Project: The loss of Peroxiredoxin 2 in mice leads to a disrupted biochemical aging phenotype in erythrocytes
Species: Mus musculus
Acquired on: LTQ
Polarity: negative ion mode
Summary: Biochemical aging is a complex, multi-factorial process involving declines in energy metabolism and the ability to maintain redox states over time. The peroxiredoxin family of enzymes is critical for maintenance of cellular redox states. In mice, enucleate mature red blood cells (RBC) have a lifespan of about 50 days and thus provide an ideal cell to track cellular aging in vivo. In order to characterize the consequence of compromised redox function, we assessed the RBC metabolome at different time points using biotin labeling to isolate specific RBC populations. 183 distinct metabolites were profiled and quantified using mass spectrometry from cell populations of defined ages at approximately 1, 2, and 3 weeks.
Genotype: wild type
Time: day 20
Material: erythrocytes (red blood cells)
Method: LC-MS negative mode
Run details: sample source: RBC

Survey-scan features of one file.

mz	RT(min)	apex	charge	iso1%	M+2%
431.9	4.33	1.0e3	-	-	-
216.2	4.33	1.0e3	-	-	-
546.8	4.33	9.5e2	-	-	-
224.4	4.34	1.2e3	-	-	-
324.3	4.34	1.2e3	-	-	-
643.1	4.34	1.1e3	-	-	-
476.8	4.34	9.6e2	-	-	-
416.3	4.34	4.4e3	-	-	-
417.3	4.34	2.3e3	-	-	-
415.5	4.34	1.1e3	-	-	-
384.8	4.34	1.1e3	-	-	-
265.1	4.35	1.8e3	-	-	-
395.7	4.35	1.3e3	-	-	-
238.4	4.35	1.2e3	-	-	-
508.7	4.35	1.0e3	-	-	-
366.3	4.35	1.0e3	-	-	-
244.0	4.35	1.0e3	-	-	-
329.8	4.35	9.9e2	-	-	-
404.3	4.35	9.6e2	-	-	-
328.6	4.36	2.1e3	-	-	-
440.7	4.36	2.0e3	-	-	-
454.3	4.36	1.3e3	-	-	-
522.9	4.36	1.2e3	-	-	-
593.7	4.36	1.1e3	-	-	-
442.9	4.36	1.1e3	-	-	-
312.6	4.37	5.3e3	-	-	-
363.0	4.37	1.7e3	-	-	-
424.5	4.37	1.4e3	-	-	-
274.1	4.37	1.1e3	-	-	-
467.6	4.37	1.0e3	-	-	-
248.1	4.37	3.0e3	-	-	-
407.4	4.37	1.8e3	-	-	-
548.3	4.37	1.7e3	-	-	-
414.5	4.37	1.0e3	-	-	-
303.8	4.37	9.4e2	-	-	-
512.2	4.38	1.3e4	1	31	13
314.8	4.38	1.9e3	-	-	-
308.4	4.38	1.5e3	-	-	-
617.7	4.38	1.5e3	-	-	-
534.4	4.38	1.3e3	-	-	-
482.6	4.38	1.2e3	-	-	-
387.7	4.38	1.2e3	-	-	-
419.4	4.38	1.1e3	-	-	-
532.5	4.38	9.4e2	-	-	-
623.1	4.39	1.6e3	-	-	-
398.7	4.39	1.5e3	-	-	-
429.5	4.39	1.3e3	-	-	-
380.8	4.39	1.1e3	-	-	-
288.8	4.39	1.1e3	-	-	-
442.3	4.39	1.1e3	-	-	-
515.4	4.39	9.9e2	-	-	-
534.1	4.39	9.6e2	-	-	-
259.1	4.40	2.5e3	-	-	-
399.4	4.40	1.8e3	-	-	-
142.3	4.40	1.8e3	-	-	-
326.3	4.40	1.2e3	-	-	-
225.2	4.41	2.1e3	-	-	-
264.3	4.41	1.7e3	-	-	-
462.6	4.41	1.6e3	-	-	-
523.8	4.41	1.4e3	-	-	-
412.1	4.41	1.2e3	-	-	-
420.6	4.41	1.1e3	-	-	-
524.9	4.41	1.0e3	-	-	-
657.6	4.41	9.5e2	-	-	-
374.8	4.41	3.8e3	1	36	-
533.1	4.41	1.4e3	-	-	-
470.6	4.41	1.1e3	-	-	-
287.3	4.41	1.1e3	-	-	-
446.9	4.41	1.1e3	-	-	-
382.5	4.41	1.1e3	-	-	-
519.5	4.41	1.0e3	-	-	-
361.0	4.41	9.4e2	-	-	-
228.3	4.42	3.5e3	-	-	-
313.3	4.42	2.0e3	-	-	-
335.7	4.42	1.6e3	-	-	-
368.8	4.42	1.4e3	-	-	-
308.6	4.42	1.4e3	-	-	-
564.6	4.42	1.3e3	-	-	-
515.8	4.42	1.1e3	-	-	-
266.1	4.42	1.0e3	-	-	-
497.3	4.42	9.9e2	-	-	-
206.3	4.43	5.4e3	-	-	-
462.1	4.43	1.9e3	-	-	-
265.0	4.43	1.8e3	-	-	-
309.0	4.43	1.4e3	-	-	-
348.5	4.43	1.3e3	-	-	-
379.0	4.43	1.1e3	-	-	-
487.1	4.43	1.1e3	-	-	-
542.5	4.43	1.0e3	-	-	-
292.4	4.43	9.3e2	-	-	-
502.9	4.44	1.5e3	-	-	-
406.8	4.44	1.3e3	-	-	-
302.9	4.44	1.2e3	-	-	-
612.7	4.44	1.1e3	-	-	-
561.6	4.44	9.4e2	-	-	-
501.7	4.44	1.7e3	-	-	-
461.5	4.44	1.6e3	-	-	-
456.1	4.44	1.3e3	-	-	-
509.3	4.44	1.1e3	-	-	-
362.0	4.45	1.1e3	-	-	-
362.9	4.45	1.1e3	-	-	-
538.2	4.45	9.6e2	-	-	-
347.9	4.46	5.1e3	1	32	-
257.2	4.46	3.4e3	1	26	-
220.3	4.46	1.4e3	-	-	-
431.4	4.46	1.2e3	-	-	-
339.4	4.46	1.1e3	-	-	-
464.0	4.46	1.0e3	-	-	-
396.6	4.47	2.0e3	-	-	-
252.3	4.47	1.5e3	-	-	-
262.3	4.47	1.5e3	-	-	-
546.3	4.47	1.4e3	-	-	-
386.1	4.47	1.3e3	-	-	-
511.2	4.47	1.1e3	-	-	-
564.4	4.47	1.1e3	-	-	-
522.8	4.47	1.1e3	-	-	-
346.9	4.47	1.0e3	-	-	-
105.9	4.47	5.9e3	-	-	-
239.1	4.47	4.4e3	1	28	-
396.4	4.47	1.9e3	-	-	-
326.5	4.47	1.5e3	-	-	-
315.3	4.47	1.0e3	-	-	-
605.1	4.47	9.5e2	-	-	-
650.5	4.47	9.3e2	1	57	-
595.4	4.48	1.3e3	-	-	-
454.5	4.48	1.1e3	-	-	-
512.2	4.48	1.0e3	-	-	-
286.1	4.49	1.7e3	-	-	-
156.2	4.49	1.3e3	-	-	-
506.8	4.49	1.2e3	-	-	-
498.6	4.49	1.1e3	-	-	-
423.5	4.49	1.1e3	-	-	-
579.0	4.49	1.1e3	-	-	-
495.3	4.49	1.1e3	-	-	-
488.3	4.49	9.9e2	-	-	-
443.8	4.49	9.7e2	-	-	-
510.4	4.49	9.6e2	-	-	-
324.7	4.49	9.4e2	-	-	-
140.2	4.50	1.5e3	-	-	-
468.4	4.50	1.5e3	-	-	-
466.8	4.50	1.3e3	-	-	-
449.4	4.50	1.3e3	-	-	-
536.2	4.50	1.1e3	-	-	-
302.3	4.50	1.1e3	-	-	-
553.9	4.50	1.0e3	-	-	-
558.1	4.50	9.8e2	-	-	-
501.1	4.50	9.4e2	-	-	-
356.7	4.50	5.4e3	1	24	-
502.0	4.50	1.9e3	-	-	-
244.1	4.50	1.5e3	-	-	-
529.2	4.50	1.3e3	-	-	-
616.3	4.50	1.2e3	-	-	-
763.1	4.50	1.0e3	-	-	-
435.6	4.50	9.9e2	-	-	-
365.7	4.50	9.4e2	-	-	-
242.9	4.51	5.0e3	-	-	-
372.7	4.51	1.9e3	-	-	-
345.0	4.51	1.6e3	-	-	-
338.4	4.51	1.6e3	-	-	-
359.0	4.51	1.3e3	-	-	-
528.2	4.51	1.3e3	-	-	-
251.9	4.51	1.3e3	-	-	-
437.7	4.51	1.2e3	-	-	-
413.1	4.51	1.1e3	-	-	-
456.6	4.51	1.1e3	-	-	-
305.2	4.51	1.1e3	-	-	-
242.3	4.52	2.6e3	-	-	-
345.7	4.52	2.0e3	-	-	-
387.7	4.52	1.7e3	-	-	-
546.8	4.52	1.5e3	-	-	-
586.2	4.52	1.3e3	-	-	-
474.2	4.53	1.4e3	-	-	-
450.8	4.53	1.3e3	-	-	-
410.6	4.53	1.1e3	-	-	-
325.4	4.53	1.1e3	-	-	-
401.7	4.53	1.1e3	-	-	-
542.5	4.53	1.0e3	-	-	-
354.8	4.53	1.0e3	-	-	-
362.3	4.53	9.3e2	-	-	-
418.4	4.53	4.8e3	1	19	-
244.9	4.53	3.0e3	-	-	-
398.9	4.53	1.6e3	-	-	-
367.5	4.53	1.6e3	-	-	-
480.4	4.53	1.5e3	-	-	-
432.6	4.53	1.2e3	-	-	-
247.0	4.53	1.2e3	-	-	-
476.5	4.53	1.1e3	-	-	-
384.5	4.53	1.1e3	-	-	-
470.3	4.53	1.0e3	-	-	-
433.7	4.53	9.5e2	-	-	-
457.2	4.54	6.7e3	-	-	-
329.7	4.54	2.7e3	-	-	-
343.1	4.54	1.9e3	-	-	-
344.2	4.54	1.2e3	-	-	-
268.1	4.54	1.2e3	-	-	-
651.3	4.54	1.1e3	-	-	-
531.3	4.54	1.1e3	-	-	-
636.2	4.54	1.0e3	-	-	-
487.8	4.54	9.8e2	-	-	-
518.5	4.54	9.5e2	-	-	-
